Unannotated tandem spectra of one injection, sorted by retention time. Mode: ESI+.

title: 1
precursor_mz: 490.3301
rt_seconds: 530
mzs: [182.0631, 186.9731, 206.1920, 210.1071, 242.9988, 246.0465, 318.2804, 318.3169, 319.3257, 336.3245, 337.2044, 337.3275, 395.7552, 446.9669, 458.7459, 472.3219, 473.1890, 478.3558, 487.2161, 487.3446, 488.2157, 490.3302]
intensities: [3, 5, 3, 3, 5, 3, 3, 21, 5, 12, 6, 4, 3, 3, 3, 5, 6, 3, 8, 6, 10, 100]

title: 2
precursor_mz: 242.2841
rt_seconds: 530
mzs: [118.9216, 133.1064, 154.9391, 168.9602, 186.9742, 189.0566, 194.9968, 204.9774, 221.0392, 242.2877]
intensities: [20, 8, 6, 8, 7, 6, 5, 8, 11, 100]

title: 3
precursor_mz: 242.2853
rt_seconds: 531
mzs: [85.1025, 99.1189, 164.1031, 181.1974, 222.9950, 242.2832]
intensities: [7, 6, 5, 4, 6, 100]

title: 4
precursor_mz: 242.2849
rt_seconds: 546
mzs: [100.9905, 113.1324, 139.1479, 190.9757, 200.2038, 211.2495, 242.2834]
intensities: [4, 8, 6, 15, 4, 5, 100]

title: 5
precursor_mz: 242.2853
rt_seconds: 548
mzs: [116.1092, 119.1478, 168.9609, 187.0880, 200.0325, 200.2061, 201.2079, 242.2833]
intensities: [8, 7, 8, 4, 3, 9, 4, 100]

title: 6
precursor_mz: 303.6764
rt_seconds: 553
mzs: [80.0523, 90.0455, 104.1089, 110.0504, 134.0125, 136.9346, 154.9435, 173.1389, 184.0764, 224.0544, 228.9818, 237.9909, 240.1038, 246.9858, 252.1151, 256.0037, 262.1360, 271.1381, 280.1414, 285.9956, 291.6841, 299.6824]
intensities: [51, 39, 43, 75, 64, 90, 82, 49, 100, 40, 85, 51, 51, 45, 48, 75, 45, 46, 100, 40, 45, 61]

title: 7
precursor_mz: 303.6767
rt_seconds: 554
mzs: [80.0515, 95.0874, 96.0818, 107.0658, 112.9917, 136.9329, 139.0185, 155.1359, 170.9088, 185.0112, 203.1733, 206.2052, 229.9799, 248.9257, 250.9699, 257.2244, 283.9945, 291.0719, 299.6738, 300.1762, 302.1568, 303.6808]
intensities: [59, 40, 41, 48, 59, 40, 44, 56, 46, 60, 44, 41, 40, 43, 46, 51, 60, 48, 48, 46, 100, 75]

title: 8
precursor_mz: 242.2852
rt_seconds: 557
mzs: [85.0996, 115.0777, 116.9754, 136.9366, 219.0515, 226.7565, 242.2880]
intensities: [16, 9, 6, 9, 5, 7, 100]

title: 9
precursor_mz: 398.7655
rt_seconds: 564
mzs: [105.0036, 139.1342, 155.0625, 163.0190, 184.0766, 204.9852, 253.8097, 265.2736, 313.2148, 315.2391, 319.1938, 331.2057, 337.2047, 338.1402, 338.1999, 339.2251, 340.2258, 355.2166, 357.2267, 364.7391, 378.2784, 398.7606]
intensities: [10, 8, 8, 15, 17, 9, 9, 8, 14, 9, 13, 17, 100, 8, 12, 20, 8, 29, 18, 8, 12, 26]

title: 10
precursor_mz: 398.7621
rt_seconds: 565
mzs: [86.0980, 145.1014, 163.0149, 173.1348, 210.9691, 216.9779, 227.1002, 257.0031, 295.2005, 311.1971, 314.2073, 317.2052, 319.1986, 331.2154, 337.2028, 338.2137, 339.2244, 341.2093, 355.2131, 357.2287, 388.2794, 398.7640]
intensities: [21, 18, 20, 13, 14, 13, 15, 14, 13, 21, 24, 15, 24, 37, 100, 23, 44, 15, 41, 13, 14, 49]

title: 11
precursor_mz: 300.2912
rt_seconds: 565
mzs: [83.0853, 95.0877, 101.0658, 123.1163, 125.8735, 149.1303, 154.9383, 165.0039, 170.0731, 203.1797, 228.9814, 237.2177, 239.2349, 240.1015, 242.9951, 253.9198, 257.1415, 263.2391, 283.2617, 292.2017, 298.3475, 300.2875]
intensities: [11, 17, 9, 11, 9, 24, 11, 12, 9, 10, 15, 9, 15, 10, 10, 11, 15, 9, 11, 13, 21, 100]

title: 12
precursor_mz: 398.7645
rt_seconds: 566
mzs: [99.0811, 151.0282, 157.0203, 162.9853, 173.0223, 175.0658, 181.0246, 216.9929, 240.0959, 295.0623, 313.2007, 313.3083, 315.1586, 331.0647, 331.2134, 337.2056, 338.2213, 339.2247, 340.2127, 355.2156, 357.2316, 398.7628]
intensities: [17, 15, 15, 12, 17, 12, 18, 19, 14, 13, 16, 13, 20, 16, 23, 100, 20, 98, 16, 38, 29, 64]

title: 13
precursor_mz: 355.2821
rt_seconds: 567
mzs: [95.0223, 142.0232, 162.1360, 184.0764, 201.1320, 231.1593, 237.1806, 245.2237, 249.1030, 270.8734, 294.0936, 295.2363, 297.6748, 303.1756, 313.2782, 321.8769, 331.2989, 333.2949, 333.6728, 353.1676, 353.2781, 355.2828]
intensities: [5, 5, 6, 6, 7, 8, 6, 8, 5, 4, 6, 5, 8, 5, 9, 7, 15, 7, 6, 5, 7, 100]

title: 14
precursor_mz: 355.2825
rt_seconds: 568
mzs: [95.0824, 97.0660, 107.0551, 117.0744, 133.1064, 147.0830, 210.9021, 245.2260, 247.2389, 263.2430, 293.8414, 313.6884, 315.1922, 316.6885, 331.3039, 334.9859, 339.2536, 339.6544, 342.0345, 342.8408, 353.1343, 355.2845]
intensities: [6, 9, 11, 11, 6, 6, 7, 8, 8, 8, 7, 11, 6, 11, 36, 7, 6, 7, 8, 8, 6, 100]

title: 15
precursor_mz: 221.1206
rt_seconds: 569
mzs: [79.0561, 81.0696, 91.0554, 119.0869, 130.9965, 149.0076, 155.9346, 160.1226, 167.0242, 184.1000, 199.0932, 212.1101, 221.1187]
intensities: [11, 12, 20, 18, 6, 15, 12, 8, 12, 13, 16, 12, 100]

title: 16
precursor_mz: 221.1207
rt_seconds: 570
mzs: [95.0913, 97.0649, 112.9946, 127.0600, 130.9991, 131.0867, 132.0045, 149.0097, 152.0079, 155.0599, 167.0278, 167.0957, 168.1006, 184.1024, 189.0404, 195.1014, 196.9631, 201.0549, 210.1385, 212.1206, 213.1558, 221.1211]
intensities: [19, 7, 8, 6, 16, 6, 12, 15, 8, 7, 13, 9, 8, 15, 17, 9, 11, 16, 11, 17, 9, 100]

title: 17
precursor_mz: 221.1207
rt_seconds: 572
mzs: [81.0710, 83.0876, 91.0461, 105.0741, 109.1008, 119.0071, 132.0079, 143.0883, 149.0129, 165.0879, 167.0298, 171.0209, 175.1140, 178.1256, 184.0768, 198.0010, 202.1056, 211.1186, 211.1434, 212.0687, 221.1214]
intensities: [6, 6, 5, 12, 6, 6, 4, 8, 16, 5, 14, 8, 5, 7, 8, 10, 7, 8, 7, 7, 100]

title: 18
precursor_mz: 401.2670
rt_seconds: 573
mzs: [86.0977, 109.1058, 135.0772, 149.0114, 163.0163, 184.0695, 188.1088, 331.2158, 335.0737, 337.2079, 338.2089, 339.2270, 340.2254, 355.2166, 357.2343, 359.1843, 373.1929, 398.7581, 399.2613, 399.3096, 399.7664, 401.2673]
intensities: [4, 2, 2, 2, 2, 3, 2, 2, 2, 12, 6, 6, 2, 2, 3, 2, 6, 6, 7, 15, 5, 100]

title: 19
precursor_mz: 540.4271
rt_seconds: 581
mzs: [151.0748, 167.1081, 169.0856, 184.0751, 197.0783, 270.2797, 271.2841, 297.1692, 331.2186, 337.2031, 339.2207, 398.7652, 399.7676, 407.7667, 408.7726, 478.3252, 540.4268]
intensities: [3, 3, 9, 3, 5, 60, 12, 3, 4, 5, 3, 3, 3, 3, 3, 9, 100]

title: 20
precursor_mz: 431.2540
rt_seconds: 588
mzs: [133.0578, 135.0814, 184.0737, 191.0037, 203.0182, 205.0561, 206.0343, 229.0629, 242.1243, 244.0422, 290.0988, 339.1749, 339.2289, 359.1927, 388.7701, 399.2528, 403.3061, 408.7541, 428.3980, 429.1880, 429.4103, 431.2539]
intensities: [5, 5, 7, 11, 5, 5, 6, 4, 4, 7, 5, 8, 7, 5, 5, 6, 5, 10, 6, 5, 11, 100]

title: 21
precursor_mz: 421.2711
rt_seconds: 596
mzs: [85.1026, 97.1041, 123.1195, 129.0507, 150.9356, 155.0094, 169.0239, 184.0710, 210.1447, 263.0587, 267.2721, 295.3364, 313.6965, 329.2031, 330.7765, 339.2204, 340.2319, 358.1886, 385.2306, 399.7651, 409.2781, 409.7828]
intensities: [12, 17, 11, 11, 10, 100, 18, 23, 10, 15, 30, 10, 20, 11, 15, 27, 15, 11, 10, 18, 12, 11]

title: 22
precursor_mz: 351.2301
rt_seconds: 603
mzs: [79.0592, 82.0661, 98.9750, 125.0008, 132.0101, 145.1045, 149.1348, 166.0121, 184.0344, 184.0750, 213.0286, 219.1366, 235.1696, 264.2692, 265.2708, 317.1547, 329.2520, 331.2154, 343.2906, 343.7918, 349.2578, 351.2302]
intensities: [3, 2, 2, 5, 3, 2, 2, 2, 3, 43, 2, 2, 2, 38, 5, 2, 2, 9, 19, 7, 4, 100]

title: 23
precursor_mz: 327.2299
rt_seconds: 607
mzs: [77.0069, 95.0162, 99.0799, 104.9615, 107.0874, 117.0694, 119.0861, 123.0859, 135.1181, 136.1216, 143.9836, 157.0990, 177.1647, 182.1101, 183.1180, 191.1123, 217.1292, 233.1532, 241.2008, 267.2015, 298.3214, 327.2288]
intensities: [4, 4, 3, 3, 4, 2, 5, 3, 4, 3, 3, 3, 3, 5, 3, 3, 4, 3, 3, 3, 4, 100]

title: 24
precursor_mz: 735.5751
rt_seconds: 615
mzs: [184.0742, 185.0777, 379.2828, 380.2865, 732.5579, 732.6098, 735.5735]
intensities: [83, 9, 100, 23, 6, 8, 7]

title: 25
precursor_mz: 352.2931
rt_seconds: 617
mzs: [125.0007, 184.0743, 185.0761, 264.2694, 265.2714, 343.2874, 343.7850, 344.2906]
intensities: [9, 100, 5, 71, 10, 20, 12, 6]

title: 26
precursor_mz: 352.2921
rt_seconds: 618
mzs: [125.0020, 184.0749, 185.0821, 256.2615, 264.2706, 265.2708, 322.2755, 343.2849, 343.7858]
intensities: [7, 100, 5, 9, 44, 15, 4, 17, 7]

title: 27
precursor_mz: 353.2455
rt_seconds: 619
mzs: [86.0968, 125.0020, 184.0746, 185.0830, 256.2635, 264.2021, 264.2694, 265.2737, 343.2855, 343.7805, 353.2473]
intensities: [11, 5, 100, 5, 6, 6, 67, 12, 34, 4, 24]

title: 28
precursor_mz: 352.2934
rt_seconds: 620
mzs: [81.0694, 86.0961, 124.9994, 184.0743, 185.0772, 224.1682, 264.2688, 265.2700, 343.2947, 343.7837, 350.3120]
intensities: [4, 7, 10, 100, 14, 4, 94, 14, 25, 14, 6]

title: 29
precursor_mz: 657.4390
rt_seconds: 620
mzs: [149.0619, 161.0826, 163.1138, 219.1755, 259.1735, 267.1230, 268.1278, 323.1862, 324.1890, 379.2457, 415.1770, 433.1873, 471.2374, 472.2393, 489.2488, 527.3044, 528.2988, 545.3104, 546.3138, 547.3125, 583.3696, 601.3727]
intensities: [16, 6, 65, 39, 25, 93, 16, 100, 14, 6, 21, 26, 14, 6, 40, 24, 14, 59, 21, 9, 7, 10]

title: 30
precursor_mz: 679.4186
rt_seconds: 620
mzs: [149.0991, 184.0744, 189.0642, 219.1774, 220.1753, 304.2967, 323.1842, 324.1637, 324.1994, 348.7013, 371.2641, 390.7703, 413.1852, 495.4031, 531.2654, 536.4020, 537.3906, 541.4156, 547.3146, 676.4856, 677.4098, 679.4188]
intensities: [1, 10, 1, 3, 1, 1, 1, 1, 1, 1, 3, 1, 1, 2, 1, 2, 1, 1, 1, 1, 3, 100]

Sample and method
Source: Mus musculus
MS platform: maXis
Material: colon
Treatment: poly I:C, no Streptococcus
Study: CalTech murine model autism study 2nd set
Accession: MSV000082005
